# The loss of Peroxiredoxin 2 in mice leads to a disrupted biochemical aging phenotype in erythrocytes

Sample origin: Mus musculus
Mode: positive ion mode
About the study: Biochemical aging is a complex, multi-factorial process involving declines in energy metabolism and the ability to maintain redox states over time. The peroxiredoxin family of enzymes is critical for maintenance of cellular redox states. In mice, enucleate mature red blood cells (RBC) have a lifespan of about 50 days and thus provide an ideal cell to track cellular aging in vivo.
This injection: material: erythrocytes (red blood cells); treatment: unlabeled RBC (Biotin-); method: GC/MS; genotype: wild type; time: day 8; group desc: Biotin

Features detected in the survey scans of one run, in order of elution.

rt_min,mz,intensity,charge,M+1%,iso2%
15.35,132.5,8.4e4,-,-,-
15.35,72.3,1.6e5,-,-,-
15.36,221.1,2.0e5,-,-,-
15.36,267.1,2.0e5,-,-,-
15.36,205.8,1.5e5,-,-,-
15.36,340.0,1.1e5,-,-,-
15.37,77.0,1.1e5,-,-,-
15.37,204.7,7.3e4,-,-,-
15.37,96.7,7.5e4,-,-,-
15.38,415.1,1.1e5,-,-,-
15.38,114.9,7.9e4,-,-,-
15.38,145.2,7.7e4,-,-,-
15.38,131.0,6.9e4,-,-,-
15.39,354.8,1.0e5,-,-,-
15.39,204.1,8.1e4,-,-,-
15.39,194.0,7.5e4,-,-,-
15.39,203.3,7.3e4,-,-,-
15.39,116.9,6.7e4,-,-,-
15.40,72.0,8.5e4,-,-,-
15.41,325.0,1.8e5,-,-,-
15.41,149.3,6.5e4,-,-,-
15.41,299.2,6.4e4,1,28,22
15.42,249.2,1.2e5,-,-,-
15.42,268.2,1.1e5,-,-,-
15.42,146.3,1.1e5,-,-,-
15.42,401.1,6.7e4,-,-,-
15.43,340.2,9.4e4,-,-,-
15.43,165.1,6.9e4,-,-,-
15.43,55.1,6.3e4,-,-,-
15.44,355.2,1.5e5,-,-,-
15.44,431.3,7.6e4,-,-,-
15.44,280.5,1.4e5,-,-,-
15.44,177.1,1.2e5,-,-,-
15.44,190.6,1.1e5,-,-,-
15.45,251.1,7.3e4,-,-,-
15.45,134.0,9.0e4,-,-,-
15.47,163.0,7.6e4,-,-,-
15.47,117.1,6.5e4,-,-,-
15.48,280.0,8.2e4,-,-,-
15.49,356.2,9.6e4,-,-,-
15.49,190.1,8.3e4,-,-,-
15.49,250.8,8.3e4,-,-,-
15.49,266.2,6.6e4,-,-,-
15.49,269.1,6.2e4,-,-,-
15.49,146.3,8.8e4,-,-,-
15.49,401.1,8.5e4,1,36,-
15.49,280.4,1.5e5,-,-,-
15.50,149.1,1.0e5,-,-,-
15.51,249.0,8.5e4,-,-,-
15.51,284.2,6.5e4,-,-,-
15.51,93.1,6.3e4,-,-,-
15.51,72.0,9.4e4,-,-,-
15.51,223.2,6.3e4,-,-,-
15.52,133.3,1.2e5,-,-,-
15.52,327.1,1.6e5,-,-,-
15.53,69.0,8.5e4,-,-,-
15.54,268.1,9.9e4,-,-,-
15.55,192.2,1.7e5,-,-,-
15.55,326.1,9.3e4,-,-,-
15.55,222.2,8.2e4,-,-,-
15.55,203.3,7.3e4,-,-,-
15.56,78.0,8.0e4,-,-,-
15.56,96.5,9.3e4,-,-,-
15.56,117.1,8.3e4,-,-,-
15.57,430.1,9.5e4,-,-,-
15.57,324.3,7.6e4,-,-,-
15.57,135.0,1.1e5,-,-,-
15.57,220.9,1.3e5,-,-,-
15.57,299.2,6.5e4,-,-,-
15.57,136.1,6.2e4,-,-,-
15.59,251.0,7.3e4,-,-,-
15.59,202.9,7.1e4,-,-,-
15.59,339.8,7.5e4,-,-,-
15.60,266.1,8.0e4,-,-,-
15.60,55.1,6.6e4,-,-,-
15.60,205.6,1.3e5,-,-,-
15.60,210.2,7.4e4,-,-,-
15.60,431.1,7.1e4,-,-,-
15.60,252.3,6.8e4,-,-,-
15.60,93.1,6.5e4,-,-,-
15.61,266.0,6.8e4,-,-,-
15.62,146.2,1.1e5,-,-,-
15.63,194.1,9.0e4,-,-,-
15.63,148.1,1.5e5,-,-,-
15.63,93.1,6.8e4,-,-,-
15.64,132.6,1.6e5,-,-,-
15.64,279.3,6.5e4,-,-,-
15.65,356.1,8.3e4,-,-,-
15.66,204.7,8.1e4,-,-,-
15.66,279.9,8.0e4,-,-,-
15.66,160.8,6.7e4,-,-,-
15.67,430.2,8.7e4,-,-,-
15.67,205.8,1.7e5,-,-,-
15.68,295.0,6.9e4,-,-,-
15.68,189.0,6.7e4,-,-,-
15.68,489.2,6.2e4,-,-,-
15.69,280.4,1.5e5,-,-,-
15.69,266.3,6.9e4,-,-,-
15.69,429.1,1.6e5,-,-,-
15.70,268.1,6.8e4,-,-,-
15.70,119.0,8.2e4,-,-,-
15.70,311.1,8.0e4,-,-,-
15.71,146.4,1.1e5,-,-,-
15.71,279.6,9.6e4,-,-,-
15.71,148.4,6.3e4,-,-,-
15.71,190.3,1.2e5,-,-,-
15.71,177.0,1.1e5,-,-,-
15.72,251.1,7.9e4,-,-,-
15.73,284.3,7.2e4,-,-,-
15.73,132.3,1.3e5,-,-,-
15.73,251.0,7.9e4,-,-,-
15.74,249.0,9.0e4,-,-,-
15.74,134.2,7.5e4,-,-,-
15.74,222.1,8.3e4,-,-,-
15.75,204.1,6.5e4,-,-,-
15.75,222.4,6.3e4,-,-,-
15.75,401.2,9.2e4,-,-,-
15.75,59.1,8.3e4,-,-,-
15.75,195.2,6.5e4,-,-,-
15.76,251.0,7.7e4,-,-,-
15.76,400.9,7.0e4,-,-,-
15.76,95.1,6.5e4,-,-,-
15.77,76.9,6.6e4,-,-,-
15.77,131.0,7.9e4,-,-,-
15.77,284.2,7.1e4,-,-,-
15.77,148.1,1.4e5,-,-,-
15.78,72.3,2.5e5,-,-,-
15.78,221.1,1.8e5,-,-,-
15.78,415.1,1.1e5,-,-,-
15.79,267.1,2.0e5,-,-,-
15.79,265.1,1.5e5,-,-,-
15.79,210.2,7.5e4,-,-,-
15.79,339.5,6.4e4,-,-,-
15.79,430.2,7.7e4,-,-,-
15.79,71.2,6.8e4,-,-,-
15.79,354.4,6.2e4,-,-,-
15.80,131.1,8.7e4,-,-,-
15.80,135.1,9.5e4,-,-,-
15.80,134.0,7.0e4,-,-,-
15.81,221.4,1.1e5,-,-,-
15.81,324.5,6.7e4,-,-,-
15.81,340.2,9.8e4,-,-,-
15.82,149.1,7.4e4,-,-,-
15.84,356.3,9.3e4,-,-,-
15.84,223.2,7.5e4,-,-,-
15.84,340.5,1.6e5,-,-,-
15.84,145.9,6.5e4,-,-,-
15.84,220.4,8.2e4,-,-,-
15.85,55.2,7.3e4,-,-,-
15.85,299.2,6.4e4,-,-,-
15.86,266.6,9.5e4,-,-,-
15.86,248.9,7.8e4,-,-,-
15.86,130.9,6.5e4,-,-,-
15.86,129.0,7.0e4,-,-,-
15.86,115.1,6.5e4,-,-,-
15.86,279.6,6.5e4,-,-,-
15.87,249.1,9.2e4,-,-,-
15.87,95.2,7.5e4,-,-,-
15.87,311.3,2.4e5,-,-,-
15.87,269.1,6.8e4,-,-,-
15.88,312.3,1.1e5,-,-,-
15.88,279.9,1.4e5,-,-,-
15.88,134.1,7.0e4,-,-,-
15.89,205.8,2.0e5,-,-,-
15.89,145.8,7.1e4,-,-,-
15.89,356.4,6.8e4,-,-,-
15.89,56.1,6.2e4,-,-,-
15.90,343.0,1.2e5,1,34,-
15.90,118.5,6.6e4,-,-,-
15.91,280.3,1.1e5,-,-,-
15.91,284.2,7.8e4,-,-,-
15.91,204.7,7.8e4,-,-,-
15.91,328.2,7.1e4,-,-,-
15.91,268.2,6.8e4,-,-,-
15.91,210.2,6.7e4,-,-,-
15.91,295.1,6.5e4,-,-,-
15.92,264.8,1.1e5,-,-,-
15.92,67.0,6.7e4,-,-,-
15.93,340.0,7.6e4,-,-,-
15.93,401.2,9.7e4,1,43,-
15.93,311.0,7.9e4,-,-,-
15.93,414.8,7.1e4,-,-,-
15.93,223.1,7.1e4,-,-,-
15.93,266.2,6.6e4,-,-,-
15.94,355.0,1.5e5,-,-,-
15.94,119.1,1.0e5,-,-,-
15.94,57.1,8.1e4,-,-,-
15.94,222.1,6.5e4,-,-,-
15.94,342.1,1.6e5,-,-,-
15.95,357.2,6.2e4,-,-,-
15.96,328.0,6.4e4,-,-,-
15.96,219.1,6.3e4,-,-,-
15.97,340.6,1.9e5,-,-,-
15.97,252.9,8.9e4,1,29,-
15.97,324.6,6.9e4,-,-,-
15.97,115.1,8.1e4,-,-,-
15.98,119.1,7.9e4,-,-,-
15.98,297.3,7.7e4,-,-,-
15.98,311.3,6.8e4,-,-,-
15.98,268.1,6.6e4,-,-,-
15.98,249.1,1.2e5,-,-,-
15.98,204.2,1.1e5,-,-,-
15.98,265.4,7.9e4,-,-,-
15.99,148.2,1.5e5,-,-,-
15.99,429.9,7.5e4,-,-,-
15.99,431.2,6.8e4,-,-,-
16.00,356.1,8.4e4,-,-,-
16.00,117.1,6.8e4,-,-,-
16.00,97.0,6.9e4,-,-,-
16.01,204.3,1.0e5,-,-,-
16.01,278.8,6.5e4,-,-,-
16.01,428.7,1.1e5,-,-,-
16.01,59.1,9.2e4,-,-,-
16.01,430.2,8.0e4,-,-,-
16.02,280.4,2.0e5,-,-,-
16.02,149.0,1.0e5,-,-,-
16.02,95.4,7.4e4,-,-,-
16.02,220.5,6.4e4,-,-,-
16.03,130.7,6.8e4,-,-,-
16.03,324.3,6.4e4,-,-,-
16.03,249.1,1.1e5,-,-,-
16.03,269.0,6.6e4,-,-,-
16.03,81.4,6.4e4,-,-,-
16.04,71.8,1.1e5,-,-,-
16.04,96.8,9.4e4,-,-,-
16.04,72.1,1.7e5,-,-,-
16.05,210.0,7.2e4,-,-,-
16.06,429.1,1.6e5,-,-,-
16.07,355.2,2.0e5,-,-,-
16.07,117.0,7.0e4,-,-,-
16.07,202.2,6.6e4,-,-,-
16.07,162.9,6.2e4,-,-,-
16.07,72.3,2.1e5,-,-,-
16.08,118.8,6.9e4,-,-,-
16.08,340.2,6.9e4,-,-,-
16.09,325.0,1.6e5,-,-,-
16.09,119.0,9.5e4,-,-,-
16.09,296.9,6.3e4,-,-,-
16.09,135.0,1.2e5,-,-,-
16.09,145.1,7.7e4,-,-,-
16.10,177.1,1.1e5,-,-,-
16.10,280.1,1.0e5,-,-,-
16.10,251.1,8.2e4,-,-,-
16.10,96.5,7.9e4,-,-,-
16.10,399.0,6.7e4,-,-,-
16.11,190.4,1.0e5,-,-,-
16.11,249.1,8.7e4,-,-,-
16.11,220.8,1.3e5,-,-,-
16.11,219.1,7.7e4,1,25,-
16.11,343.2,1.3e5,-,-,-
16.12,132.3,7.9e4,-,-,-
16.13,205.1,1.5e5,-,-,-
16.13,193.9,7.9e4,-,-,-
16.13,264.6,7.6e4,-,-,-
16.13,279.5,6.8e4,-,-,-
16.14,146.4,1.3e5,-,-,-
16.14,401.1,7.0e4,-,-,-
16.14,146.0,6.3e4,-,-,-
16.15,95.1,6.8e4,-,-,-
16.15,248.6,6.8e4,-,-,-
16.16,222.1,6.6e4,-,-,-
16.16,416.0,7.9e4,-,-,-
16.16,117.9,8.1e4,-,-,-
16.16,204.3,7.4e4,-,-,-
16.17,132.3,9.0e4,-,-,-
16.17,223.1,7.1e4,-,-,-
16.17,203.3,6.2e4,-,-,-
16.18,72.2,1.6e5,-,-,-
16.18,96.8,8.3e4,-,-,-
16.19,119.2,7.8e4,-,-,-
16.19,265.1,1.6e5,-,-,-
16.19,340.1,9.4e4,-,-,-
16.19,203.6,9.2e4,-,-,-
16.19,266.2,9.1e4,-,-,-
16.19,210.1,7.8e4,-,-,-
16.19,325.0,1.8e5,-,-,-
16.19,115.1,6.7e4,-,-,-
16.19,194.1,6.6e4,-,-,-
16.20,280.3,1.0e5,-,-,-
16.20,248.8,7.0e4,-,-,-
16.20,324.1,6.5e4,-,-,-
16.21,219.1,6.2e4,-,-,-
16.22,163.0,8.2e4,-,-,-
16.23,267.1,1.8e5,-,-,-
16.23,431.2,7.4e4,-,-,-
16.23,357.2,7.1e4,-,-,-
16.24,429.9,7.3e4,-,-,-
16.24,145.8,6.6e4,-,-,-
16.24,204.8,1.3e5,-,-,-
16.24,295.1,7.2e4,-,-,-
16.26,102.9,8.0e4,-,-,-
16.26,251.1,7.7e4,1,28,-
16.26,328.1,7.9e4,-,-,-
16.26,134.3,7.2e4,-,-,-
16.27,146.6,1.1e5,-,-,-
16.27,77.2,8.4e4,-,-,-
16.27,95.5,7.9e4,-,-,-
16.27,55.2,6.6e4,-,-,-
16.27,130.7,6.6e4,-,-,-
16.27,135.1,1.1e5,-,-,-
16.27,431.2,7.5e4,-,-,-
16.28,177.1,9.2e4,-,-,-
16.29,146.2,1.1e5,-,-,-
16.30,415.2,1.3e5,-,-,-
16.30,278.9,8.8e4,-,-,-
16.30,203.1,6.3e4,-,-,-
16.30,357.1,6.2e4,-,-,-
16.31,96.9,6.7e4,-,-,-
16.31,205.9,2.2e5,-,-,-
16.31,179.0,7.0e4,-,-,-
16.32,206.3,2.8e5,-,-,-
16.32,266.2,6.4e4,-,-,-
16.32,401.1,6.3e4,-,-,-
16.33,146.5,1.6e5,-,-,-
16.33,415.2,8.9e4,-,-,-
16.33,253.1,7.1e4,-,-,-
16.33,96.4,1.6e5,-,-,-
16.33,119.1,9.7e4,-,-,-
16.34,205.4,2.1e5,-,-,-
16.35,327.0,1.6e5,-,-,-
16.35,356.1,8.4e4,-,-,-
16.35,340.3,8.4e4,-,-,-
16.35,399.2,9.1e4,-,-,-
16.35,326.1,8.1e4,-,-,-
16.35,117.1,7.3e4,-,-,-
16.35,163.2,6.9e4,-,-,-
16.36,162.9,8.1e4,-,-,-
16.36,327.9,6.2e4,1,36,-
16.36,148.1,1.3e5,-,-,-
16.36,248.9,1.1e5,-,-,-
16.38,129.2,1.3e5,-,-,-
16.38,327.5,6.8e4,-,-,-
16.38,429.3,1.1e5,-,-,-
16.38,309.8,7.8e4,-,-,-
16.38,77.0,6.7e4,-,-,-
16.38,81.1,6.3e4,-,-,-
16.38,190.4,9.3e4,-,-,-
16.38,135.2,8.8e4,-,-,-
16.38,96.9,6.6e4,-,-,-
16.39,94.9,8.3e4,-,-,-
16.39,55.1,6.7e4,-,-,-
16.39,191.9,6.2e4,-,-,-
16.39,280.3,1.4e5,-,-,-
16.39,268.1,7.0e4,-,-,-
16.39,279.5,6.4e4,-,-,-
16.41,72.3,2.1e5,-,-,-
16.41,132.6,1.9e5,-,-,-
16.41,283.3,1.1e5,-,-,-
16.41,222.2,6.2e4,-,-,-
16.42,193.1,2.3e5,-,-,-
16.42,266.2,9.4e4,-,-,-
16.42,401.0,8.1e4,-,-,-
16.42,309.4,7.1e4,-,-,-
16.42,116.9,6.9e4,-,-,-
16.43,205.3,1.6e5,-,-,-
16.43,162.8,7.3e4,-,-,-
16.43,175.7,6.6e4,-,-,-
16.44,280.5,2.5e5,-,-,-
16.44,204.8,1.4e5,-,-,-
16.44,251.1,7.9e4,-,-,-
16.45,96.5,1.7e5,-,-,-
16.45,119.0,9.5e4,-,-,-
16.45,76.8,7.0e4,-,-,-
16.46,220.5,8.7e4,-,-,-
16.46,133.0,2.4e5,-,-,-
16.46,72.2,1.8e5,-,-,-
16.46,206.0,2.5e5,-,-,-
16.46,356.3,6.2e4,-,-,-
16.47,59.1,1.1e5,-,-,-
16.47,135.3,7.2e4,-,-,-
16.48,223.2,6.2e4,-,-,-
16.48,194.2,6.8e4,-,-,-
16.48,195.2,6.2e4,-,-,-
16.48,178.2,7.7e4,-,-,-
16.49,146.6,2.4e5,-,-,-
16.49,340.3,1.2e5,-,-,-
16.49,177.1,1.2e5,-,-,-
16.49,179.0,6.5e4,-,-,-
16.50,219.1,7.9e4,-,-,-
16.50,163.1,6.7e4,-,-,-
16.51,280.2,1.3e5,-,-,-
16.51,77.2,7.4e4,-,-,-
16.51,204.2,8.4e4,-,-,-
16.52,356.1,8.8e4,-,-,-
16.53,205.9,2.4e5,-,-,-
16.53,222.2,1.1e5,-,-,-
16.53,118.8,8.4e4,-,-,-
16.53,327.0,1.9e5,1,30,-
16.53,204.7,1.4e5,-,-,-
16.53,326.3,8.9e4,-,-,-
16.53,430.9,7.2e4,-,-,-
16.54,279.8,7.1e4,-,-,-
16.54,115.0,6.6e4,-,-,-
16.54,428.2,6.5e4,-,-,-
16.54,179.1,6.4e4,-,-,-
16.54,266.3,6.8e4,-,-,-
16.54,342.8,6.7e4,-,-,-
16.55,96.1,2.1e5,-,-,-
16.55,80.7,7.2e4,-,-,-
16.56,190.6,1.3e5,-,-,-
